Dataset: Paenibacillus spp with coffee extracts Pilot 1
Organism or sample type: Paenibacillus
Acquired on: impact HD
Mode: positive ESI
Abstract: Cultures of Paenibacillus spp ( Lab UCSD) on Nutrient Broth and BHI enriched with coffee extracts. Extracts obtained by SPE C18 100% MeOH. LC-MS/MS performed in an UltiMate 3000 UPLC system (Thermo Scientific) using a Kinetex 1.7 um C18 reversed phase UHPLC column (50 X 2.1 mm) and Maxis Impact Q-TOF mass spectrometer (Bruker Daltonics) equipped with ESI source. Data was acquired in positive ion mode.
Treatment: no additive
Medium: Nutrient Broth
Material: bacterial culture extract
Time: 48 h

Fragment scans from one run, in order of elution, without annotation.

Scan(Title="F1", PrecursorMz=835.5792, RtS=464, peaks=[(835.579,100),(833.890,1),(833.559,1),(833.219,1),(814.552,1),(814.215,1),(813.883,1),(809.883,3),(809.546,4),(809.213,6),(808.878,2),(808.061,1),(807.557,4),(807.060,10),(806.559,16),(794.871,1),(794.539,1),(794.204,1),(779.859,1),(775.186,1),(774.854,1),(157.100,1)])

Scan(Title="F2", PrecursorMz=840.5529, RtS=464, peaks=[(838.896,5),(838.567,8),(838.223,5),(838.087,9),(837.584,30),(837.083,90),(836.583,80),(836.080,9),(826.321,4),(826.075,5),(825.819,5),(814.548,4),(814.213,5),(809.548,4),(808.561,6),(808.063,19),(807.561,49),(807.059,88),(806.557,100),(794.872,5),(794.538,8),(794.202,6)])

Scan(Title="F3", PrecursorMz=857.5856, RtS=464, peaks=[(857.589,100),(854.872,2),(854.583,2),(854.547,2),(840.576,2),(840.336,3),(829.227,3),(828.896,3),(828.565,4),(828.223,3),(825.818,2),(811.811,2),(811.557,2),(809.880,3),(809.548,7),(809.213,10),(808.880,7),(799.532,2),(795.203,2),(794.872,4),(794.538,5),(794.204,4)])

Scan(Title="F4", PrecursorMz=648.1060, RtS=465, peaks=[(648.106,100),(645.418,1),(645.112,1),(644.774,2),(644.433,2),(630.438,1),(630.099,4),(629.762,12),(629.427,33),(629.092,55),(628.758,60),(628.421,6),(628.365,1),(628.087,8),(624.080,1),(623.750,1),(623.411,1),(447.287,1),(175.113,1),(117.065,1)])

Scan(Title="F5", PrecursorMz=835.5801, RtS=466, peaks=[(835.579,100),(833.892,1),(833.558,1),(814.554,1),(814.215,1),(813.887,1),(813.548,1),(810.219,1),(809.882,2),(809.546,3),(809.212,3),(808.878,1),(807.562,2),(807.061,5),(806.557,7),(794.872,1),(794.541,1),(794.205,1),(779.863,1),(779.525,1),(157.100,1)])

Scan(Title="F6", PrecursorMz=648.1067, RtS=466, peaks=[(648.106,100),(645.920,1),(645.112,1),(644.772,2),(644.436,1),(630.095,3),(629.762,10),(629.428,27),(629.094,46),(628.758,45),(628.422,5),(628.087,4),(389.245,1),(380.234,1),(371.232,1),(117.064,1)])

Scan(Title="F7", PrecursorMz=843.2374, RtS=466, peaks=[(843.237,100),(841.089,4),(840.836,7),(840.586,8),(840.332,7),(840.082,6),(826.326,4),(826.073,7),(825.827,7),(825.569,4),(824.225,3),(823.887,5),(823.551,3),(808.563,3),(808.065,14),(807.562,31),(807.059,66),(806.559,70),(795.204,4),(794.871,10),(794.537,14),(794.206,9)])

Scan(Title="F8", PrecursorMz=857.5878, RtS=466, peaks=[(857.590,100),(854.866,2),(854.546,2),(840.583,2),(840.332,2),(829.565,2),(829.231,2),(828.892,4),(828.560,4),(828.226,5),(814.223,2),(813.888,2),(809.883,3),(809.551,4),(809.211,8),(808.879,5),(799.534,2),(795.204,2),(794.875,4),(794.540,4),(794.199,4),(157.099,2)])

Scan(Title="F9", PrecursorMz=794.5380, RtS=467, peaks=[(794.537,100),(792.751,2),(792.493,2),(791.506,2),(775.864,2),(775.529,3),(775.193,3),(774.856,4),(773.527,2),(770.850,3),(770.518,6),(770.187,4),(747.997,2),(747.745,2),(747.494,2),(746.502,2),(746.178,2),(745.841,3),(745.507,3),(741.172,2),(629.089,2),(628.756,2)])

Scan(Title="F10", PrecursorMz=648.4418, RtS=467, peaks=[(648.441,100),(646.765,1),(630.427,1),(630.097,3),(629.764,9),(629.427,21),(629.093,36),(628.759,41),(628.422,3),(628.089,3),(447.288,1),(389.245,1),(175.113,1),(117.065,1)])

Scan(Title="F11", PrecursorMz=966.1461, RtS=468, peaks=[(963.179,3),(962.676,11),(962.176,14),(961.673,4),(941.306,2),(940.970,4),(940.633,5),(940.299,3),(934.161,3),(933.655,8),(933.154,21),(932.652,46),(932.151,92),(931.649,100),(931.144,5),(930.642,4),(911.284,2),(906.949,2),(906.612,2),(891.937,2),(836.083,2),(835.581,2)])

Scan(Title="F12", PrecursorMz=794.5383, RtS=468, peaks=[(794.538,100),(792.749,3),(792.505,2),(791.846,2),(791.506,2),(790.861,2),(775.520,3),(775.189,5),(774.857,5),(773.763,2),(771.186,2),(770.854,4),(770.519,6),(770.182,6),(747.996,3),(747.744,3),(746.177,3),(745.843,3),(745.505,3),(741.167,3),(740.836,2),(736.493,2)])

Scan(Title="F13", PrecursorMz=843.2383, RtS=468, peaks=[(843.238,100),(841.085,4),(840.838,8),(840.581,9),(840.330,9),(840.081,4),(826.324,5),(826.075,6),(825.823,8),(825.572,5),(814.219,3),(813.884,4),(808.063,5),(807.561,10),(807.060,20),(806.559,23),(795.205,5),(794.874,10),(794.539,14),(794.204,8),(780.564,4),(779.528,3)])

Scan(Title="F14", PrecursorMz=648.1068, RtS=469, peaks=[(648.106,100),(630.095,1),(629.763,6),(629.428,15),(629.094,24),(628.759,23),(628.422,1),(628.089,1),(447.289,1),(175.112,1)])

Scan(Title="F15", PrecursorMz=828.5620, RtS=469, peaks=[(828.561,100),(826.824,4),(826.575,7),(826.324,16),(826.070,21),(825.822,20),(825.573,14),(811.813,5),(811.562,6),(811.312,8),(811.062,5),(810.038,2),(809.543,7),(809.216,7),(808.878,9),(804.543,3),(780.532,3),(780.196,5),(779.863,6),(779.523,6),(770.521,2),(157.100,9)])

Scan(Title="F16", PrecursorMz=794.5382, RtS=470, peaks=[(794.538,100),(792.998,2),(792.749,3),(791.514,3),(790.859,2),(775.522,3),(775.187,4),(774.855,5),(773.765,3),(771.185,2),(770.851,4),(770.515,7),(770.186,5),(765.182,2),(746.172,3),(745.837,5),(745.504,6),(741.503,2),(740.836,3),(736.992,2),(648.440,3),(648.106,2)])

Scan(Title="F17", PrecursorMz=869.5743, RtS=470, peaks=[(866.607,8),(866.104,21),(865.604,20),(848.244,3),(847.908,5),(847.576,3),(844.240,3),(843.904,7),(843.570,13),(843.237,15),(842.901,5),(837.585,7),(837.083,19),(836.583,48),(836.082,90),(835.579,100),(828.895,4),(828.562,3),(814.223,2),(813.886,3),(813.551,3),(809.212,2)])

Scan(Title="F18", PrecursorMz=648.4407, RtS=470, peaks=[(648.440,100),(646.756,1),(630.096,1),(629.760,4),(629.426,9),(629.093,15),(628.758,17),(628.417,1),(628.083,1),(117.064,1)])

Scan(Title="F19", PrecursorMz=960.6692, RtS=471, peaks=[(960.669,100),(941.300,1),(940.972,1),(940.635,2),(940.298,1),(933.154,2),(932.651,9),(932.149,19),(931.647,23),(931.142,1),(930.640,1),(924.135,1),(923.635,1),(911.622,2),(911.283,2),(910.942,1),(877.594,2),(877.255,2),(876.930,2),(836.584,2),(836.077,2),(835.579,3)])

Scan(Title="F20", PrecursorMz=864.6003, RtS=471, peaks=[(864.599,100),(862.917,28),(862.584,35),(862.249,24),(847.570,2),(844.240,2),(843.905,5),(843.572,9),(843.236,12),(842.902,7),(837.084,3),(836.583,15),(836.080,40),(835.578,53),(829.578,2),(826.071,2),(825.825,2),(814.224,2),(813.881,2),(813.551,2),(809.216,2),(780.562,3)])

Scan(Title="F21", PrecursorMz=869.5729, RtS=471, peaks=[(866.606,10),(866.106,26),(865.603,25),(865.108,3),(848.241,4),(847.910,4),(847.572,4),(844.238,3),(843.902,6),(843.570,10),(843.236,13),(842.898,4),(837.582,6),(837.083,22),(836.581,49),(836.080,85),(835.578,100),(828.893,3),(828.560,3),(814.214,3),(813.886,4),(813.548,4)])

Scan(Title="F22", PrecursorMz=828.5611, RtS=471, peaks=[(828.561,100),(826.822,3),(826.573,6),(826.325,12),(826.070,20),(825.820,20),(825.569,13),(811.810,4),(811.560,6),(811.314,6),(811.058,3),(809.879,3),(809.540,4),(809.207,5),(808.879,5),(804.209,2),(784.528,2),(780.531,2),(780.193,6),(779.862,8),(779.526,5),(157.100,8)])

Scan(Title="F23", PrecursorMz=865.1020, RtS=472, peaks=[(865.102,100),(863.585,10),(863.253,16),(862.918,26),(862.585,32),(862.249,23),(861.917,1),(847.915,2),(847.576,2),(843.907,4),(843.573,6),(843.235,7),(842.902,5),(837.084,4),(836.583,16),(836.081,38),(835.580,51),(825.823,2),(814.220,2),(813.889,3),(813.551,2),(780.560,2)])

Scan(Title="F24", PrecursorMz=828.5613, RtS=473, peaks=[(828.562,100),(826.825,5),(826.574,9),(826.323,12),(826.073,19),(825.823,19),(825.570,11),(811.809,3),(811.559,5),(811.312,5),(811.062,5),(809.539,3),(809.211,5),(808.879,3),(804.535,3),(804.212,3),(780.533,4),(780.197,7),(779.862,10),(779.525,5),(206.120,3),(157.100,8)])

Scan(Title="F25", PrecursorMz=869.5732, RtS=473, peaks=[(867.106,5),(866.605,13),(866.106,40),(865.604,37),(848.574,4),(848.239,6),(847.906,6),(847.572,5),(843.909,5),(843.569,8),(843.236,11),(842.902,4),(837.586,6),(837.085,20),(836.584,49),(836.081,82),(835.579,100),(828.561,5),(828.225,4),(814.218,4),(813.887,6),(813.547,5)])

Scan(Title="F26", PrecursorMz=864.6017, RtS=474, peaks=[(864.601,100),(862.919,27),(862.584,32),(862.249,23),(848.236,1),(847.907,1),(847.579,2),(843.908,2),(843.570,4),(843.235,4),(842.900,2),(837.084,2),(836.584,7),(836.081,17),(835.580,24),(826.075,1),(825.823,1),(814.217,2),(813.888,2),(813.555,2),(780.563,2),(157.099,2)])

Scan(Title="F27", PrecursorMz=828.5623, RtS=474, peaks=[(828.561,100),(826.826,4),(826.573,9),(826.322,14),(826.072,22),(825.823,24),(825.571,14),(811.813,3),(811.563,7),(811.313,8),(811.059,4),(810.036,2),(809.544,4),(809.209,3),(808.887,3),(804.542,3),(804.212,3),(780.532,3),(780.198,6),(779.862,9),(779.529,7),(157.100,6)])

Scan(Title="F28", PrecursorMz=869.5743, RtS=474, peaks=[(867.598,5),(867.106,5),(866.608,24),(866.105,72),(865.605,65),(865.100,6),(848.577,5),(848.241,12),(847.910,12),(847.575,6),(843.907,6),(843.572,11),(843.238,9),(837.586,7),(837.085,23),(836.583,52),(836.082,81),(835.580,100),(828.564,7),(814.219,6),(813.885,9),(813.554,9)])

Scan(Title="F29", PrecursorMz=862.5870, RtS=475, peaks=[(862.586,100),(859.597,7),(859.098,10),(858.595,7),(843.902,3),(843.570,7),(843.240,10),(842.904,8),(836.583,3),(836.080,6),(835.577,13),(826.326,3),(826.071,4),(825.829,4),(814.553,4),(814.219,7),(813.885,11),(813.549,9),(781.558,3),(780.559,7),(779.862,3),(157.099,5)])

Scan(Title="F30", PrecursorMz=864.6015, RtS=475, peaks=[(864.601,100),(862.918,24),(862.585,32),(862.250,22),(848.239,1),(847.910,1),(847.571,2),(843.903,1),(843.573,2),(843.237,3),(842.905,1),(836.582,4),(836.080,11),(835.580,15),(826.080,1),(825.821,1),(814.554,1),(814.219,2),(813.889,2),(813.551,2),(780.562,1),(157.100,2)])

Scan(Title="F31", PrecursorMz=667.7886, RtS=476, peaks=[(667.788,100),(666.109,2),(665.353,1),(664.444,2),(664.189,1),(664.117,1),(649.778,1),(649.445,6),(649.109,18),(648.775,44),(648.442,77),(648.106,86),(647.769,10),(647.434,9),(643.430,1),(643.100,1),(519.260,1)])

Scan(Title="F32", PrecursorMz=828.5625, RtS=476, peaks=[(828.562,100),(826.826,6),(826.572,11),(826.324,20),(826.076,25),(825.823,26),(825.570,15),(813.545,3),(812.063,3),(811.811,7),(811.560,7),(811.313,8),(811.059,5),(809.785,3),(804.539,4),(804.206,4),(798.873,3),(787.773,3),(780.197,7),(779.865,8),(779.528,7),(157.100,4)])

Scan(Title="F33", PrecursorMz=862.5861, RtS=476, peaks=[(862.584,100),(859.601,4),(859.541,3),(859.100,9),(858.601,3),(843.571,5),(843.237,6),(842.904,5),(836.079,4),(835.577,5),(826.327,3),(826.068,5),(825.822,5),(825.573,3),(814.555,5),(814.218,9),(813.886,12),(813.555,10),(799.542,2),(780.558,3),(779.861,3),(157.101,5)])

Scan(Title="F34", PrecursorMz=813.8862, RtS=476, peaks=[(813.884,100),(812.312,3),(812.065,10),(811.813,16),(811.562,19),(811.313,22),(811.060,11),(810.535,5),(799.034,3),(798.780,4),(795.212,3),(794.873,5),(794.538,10),(794.206,7),(790.198,4),(789.867,5),(789.532,5),(773.512,4),(765.517,3),(764.848,4),(648.443,3),(648.105,3)])

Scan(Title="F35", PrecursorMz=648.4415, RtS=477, peaks=[(648.441,100),(629.429,1),(629.096,1),(628.758,1),(447.285,1),(117.065,1)])

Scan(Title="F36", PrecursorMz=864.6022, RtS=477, peaks=[(864.601,100),(862.919,21),(862.585,25),(862.349,1),(862.250,17),(848.242,1),(847.908,1),(847.580,2),(843.575,1),(843.235,1),(842.901,1),(836.585,1),(836.081,3),(835.580,5),(826.074,1),(825.825,1),(814.556,1),(814.218,2),(813.883,2),(813.551,2),(215.146,1),(157.100,2)])

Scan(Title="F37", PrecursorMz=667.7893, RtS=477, peaks=[(667.789,100),(666.114,1),(664.455,1),(664.118,1),(649.779,2),(649.445,5),(649.108,13),(648.775,31),(648.442,57),(648.107,66),(648.026,1),(647.768,4),(647.434,4),(519.256,1),(447.288,1)])

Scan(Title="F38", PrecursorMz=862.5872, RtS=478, peaks=[(862.586,100),(859.605,4),(859.545,3),(859.102,9),(858.598,4),(843.570,3),(843.230,4),(842.903,4),(835.574,2),(826.326,3),(826.068,3),(825.824,4),(814.885,3),(814.555,4),(814.222,9),(813.886,12),(813.550,9),(804.541,3),(780.567,2),(779.866,2),(215.147,2),(157.100,9)])

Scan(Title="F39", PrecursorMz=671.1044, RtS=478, peaks=[(669.458,1),(669.125,3),(668.792,14),(668.457,36),(668.122,75),(667.789,100),(667.453,38),(649.779,2),(649.444,7),(649.109,21),(648.775,44),(648.440,74),(648.106,74),(647.766,5),(647.437,4)])

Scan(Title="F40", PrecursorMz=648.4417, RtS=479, peaks=[(648.441,100),(438.283,1),(117.064,1)])

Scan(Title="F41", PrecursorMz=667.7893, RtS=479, peaks=[(667.789,100),(666.112,1),(664.446,1),(649.779,1),(649.443,4),(649.110,11),(648.775,25),(648.442,45),(648.106,55),(647.768,3),(647.435,3),(447.290,1),(117.064,1)])

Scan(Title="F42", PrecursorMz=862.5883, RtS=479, peaks=[(862.586,100),(860.818,2),(860.110,2),(859.605,5),(859.102,9),(858.598,4),(843.568,2),(843.240,2),(842.901,4),(833.572,2),(833.234,3),(826.327,3),(826.073,4),(825.824,5),(814.891,2),(814.557,4),(814.220,10),(813.886,13),(813.548,9),(799.208,2),(215.146,3),(157.100,7)])

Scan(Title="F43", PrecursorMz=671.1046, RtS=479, peaks=[(669.460,1),(669.126,4),(668.793,11),(668.458,32),(668.123,70),(667.789,100),(667.453,38),(667.115,1),(649.781,1),(649.445,5),(649.110,15),(648.776,35),(648.442,56),(648.107,56),(647.768,3),(647.431,3)])

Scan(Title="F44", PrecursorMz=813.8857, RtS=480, peaks=[(813.885,100),(812.309,5),(812.061,9),(811.813,12),(811.561,26),(811.310,22),(811.061,9),(799.030,3),(798.783,5),(794.875,3),(794.540,4),(794.210,3),(790.197,4),(789.865,6),(789.530,5),(776.760,2),(765.517,4),(765.190,3),(764.849,3),(760.509,2),(648.441,4),(648.107,4)])

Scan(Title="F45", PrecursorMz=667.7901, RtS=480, peaks=[(667.790,100),(666.115,1),(664.445,1),(649.778,1),(649.447,3),(649.111,8),(648.777,19),(648.443,34),(648.109,39),(647.768,2),(647.437,1),(389.243,1)])

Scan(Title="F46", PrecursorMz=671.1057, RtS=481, peaks=[(669.461,1),(669.128,5),(668.793,12),(668.459,32),(668.124,72),(667.790,100),(667.455,37),(667.123,1),(649.444,4),(649.111,11),(648.777,25),(648.443,39),(648.107,44),(647.771,2),(647.435,2)])

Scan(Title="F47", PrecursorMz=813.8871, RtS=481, peaks=[(813.887,100),(812.315,5),(812.063,8),(811.814,18),(811.565,25),(811.313,26),(811.061,16),(810.541,2),(798.780,3),(794.878,3),(794.542,3),(794.203,4),(790.198,4),(789.867,7),(789.536,6),(776.767,3),(765.515,4),(765.186,5),(764.855,4),(760.516,3),(648.444,3),(648.111,4)])

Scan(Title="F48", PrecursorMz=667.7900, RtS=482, peaks=[(667.790,100),(666.108,1),(649.445,2),(649.111,7),(648.777,14),(648.442,26),(648.108,28),(647.767,1),(647.438,1),(447.290,1),(175.113,1),(117.063,1)])

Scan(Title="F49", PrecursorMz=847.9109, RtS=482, peaks=[(847.910,100),(844.581,2),(829.228,3),(828.897,4),(828.561,8),(828.225,6),(826.318,2),(825.825,2),(825.570,3),(823.550,2),(811.812,2),(811.564,3),(811.305,4),(804.544,2),(799.877,3),(799.539,6),(799.213,8),(798.873,7),(794.537,3),(789.859,2),(789.533,3),(667.786,2)])

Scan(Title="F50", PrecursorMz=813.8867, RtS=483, peaks=[(813.887,100),(812.317,4),(812.065,8),(811.814,15),(811.564,24),(811.314,27),(811.061,15),(810.540,3),(794.538,3),(794.202,4),(790.203,5),(789.871,6),(789.536,6),(777.014,3),(776.765,3),(765.520,4),(765.187,6),(760.847,3),(760.515,3),(667.787,3),(667.449,4),(648.442,4)])

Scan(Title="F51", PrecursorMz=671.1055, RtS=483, peaks=[(669.463,1),(669.127,4),(668.794,12),(668.458,35),(668.124,73),(667.789,100),(667.454,40),(667.121,1),(649.445,2),(649.110,8),(648.776,15),(648.442,26),(648.107,26),(647.434,1)])

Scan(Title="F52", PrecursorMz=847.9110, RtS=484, peaks=[(847.909,100),(844.247,2),(829.228,2),(828.895,4),(828.565,5),(828.230,4),(826.072,2),(825.829,3),(825.571,2),(824.558,2),(824.227,2),(823.888,3),(811.813,3),(811.561,3),(811.312,4),(799.875,2),(799.545,6),(799.212,8),(798.879,4),(789.857,2),(789.532,2),(667.785,2)])

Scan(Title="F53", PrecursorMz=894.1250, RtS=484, peaks=[(894.125,100),(892.607,2),(892.263,2),(891.940,2),(891.600,2),(868.257,2),(867.928,3),(867.591,5),(866.107,5),(865.604,16),(865.102,40),(864.601,50),(848.584,3),(848.242,6),(847.908,9),(847.575,7),(833.897,2),(833.573,2),(833.233,5),(832.898,3),(813.888,2),(813.554,2)])

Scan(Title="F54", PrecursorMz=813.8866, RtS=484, peaks=[(813.886,100),(812.312,6),(812.062,12),(811.814,25),(811.562,33),(811.313,35),(811.059,18),(799.029,4),(794.535,3),(794.208,4),(790.196,7),(789.868,7),(789.530,7),(784.203,4),(776.770,6),(765.522,6),(765.187,5),(764.856,6),(760.519,4),(760.181,4),(667.450,5),(648.437,4)])

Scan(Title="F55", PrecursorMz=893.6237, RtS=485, peaks=[(893.623,100),(868.253,2),(867.923,5),(867.590,7),(867.257,6),(866.926,2),(866.105,2),(865.605,9),(865.103,24),(864.602,33),(862.919,2),(862.586,3),(848.576,2),(848.245,6),(847.910,7),(847.576,5),(833.903,2),(833.567,4),(833.234,4),(832.900,3),(813.890,2),(813.550,2)])

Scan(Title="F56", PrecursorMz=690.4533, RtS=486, peaks=[(688.472,3),(688.140,8),(687.806,22),(687.471,49),(687.136,61),(686.803,25),(686.454,2),(669.124,3),(668.793,11),(668.458,29),(668.124,63),(667.789,99),(667.455,100),(667.118,16),(666.784,16),(649.112,1),(648.775,4),(648.441,6),(648.108,6)])

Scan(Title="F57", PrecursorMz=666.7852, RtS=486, peaks=[(666.784,100),(663.447,4),(649.438,2),(649.110,7),(648.778,21),(648.443,40),(648.108,46),(621.422,2),(563.377,2),(519.257,2),(505.333,3),(496.325,3),(467.306,3),(447.291,4),(409.260,2),(389.245,3),(380.239,3),(313.187,2),(233.160,2),(186.107,3),(175.114,3),(117.065,4)])

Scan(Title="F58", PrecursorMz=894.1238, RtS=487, peaks=[(894.124,100),(892.613,2),(892.271,1),(891.607,1),(868.587,1),(868.256,2),(867.925,3),(867.590,5),(867.258,2),(866.104,3),(865.603,8),(865.102,16),(864.600,22),(848.577,2),(848.239,4),(847.909,7),(847.574,6),(833.898,2),(833.565,4),(833.230,5),(832.900,3),(157.099,2)])

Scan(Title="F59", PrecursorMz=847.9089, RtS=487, peaks=[(847.908,100),(844.555,2),(828.556,3),(828.232,2),(826.071,3),(825.568,2),(824.225,2),(823.888,4),(823.554,2),(818.225,2),(812.065,2),(811.817,2),(811.561,4),(811.308,5),(800.212,2),(799.877,3),(799.544,7),(799.207,12),(798.875,6),(794.535,2),(667.788,2),(667.454,2)])

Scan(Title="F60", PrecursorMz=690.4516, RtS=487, peaks=[(688.949,2),(688.807,1),(688.472,3),(688.139,11),(687.806,28),(687.470,61),(687.136,84),(686.801,31),(686.458,1),(669.452,1),(669.124,3),(668.791,10),(668.458,28),(668.123,60),(667.789,100),(667.454,97),(667.116,11),(666.782,12),(649.109,1),(648.776,2),(648.439,3),(648.106,3)])

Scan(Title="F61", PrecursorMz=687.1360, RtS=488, peaks=[(687.136,99),(685.438,46),(683.805,1),(669.121,2),(668.792,7),(668.458,24),(668.123,52),(667.942,1),(667.788,85),(667.690,1),(667.454,100),(667.189,1),(667.115,10),(666.784,9)])

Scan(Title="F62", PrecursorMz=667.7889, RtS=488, peaks=[(667.788,100),(649.113,1),(648.773,1),(648.440,2),(648.106,3),(447.288,1)])

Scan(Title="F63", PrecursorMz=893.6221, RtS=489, peaks=[(893.621,100),(891.928,1),(868.590,1),(868.257,2),(867.923,3),(867.589,6),(867.255,6),(866.925,1),(865.604,2),(865.103,6),(864.601,7),(862.585,1),(848.580,1),(848.241,3),(847.908,4),(847.572,3),(834.231,1),(833.904,2),(833.571,3),(833.231,4),(832.902,2),(157.100,1)])
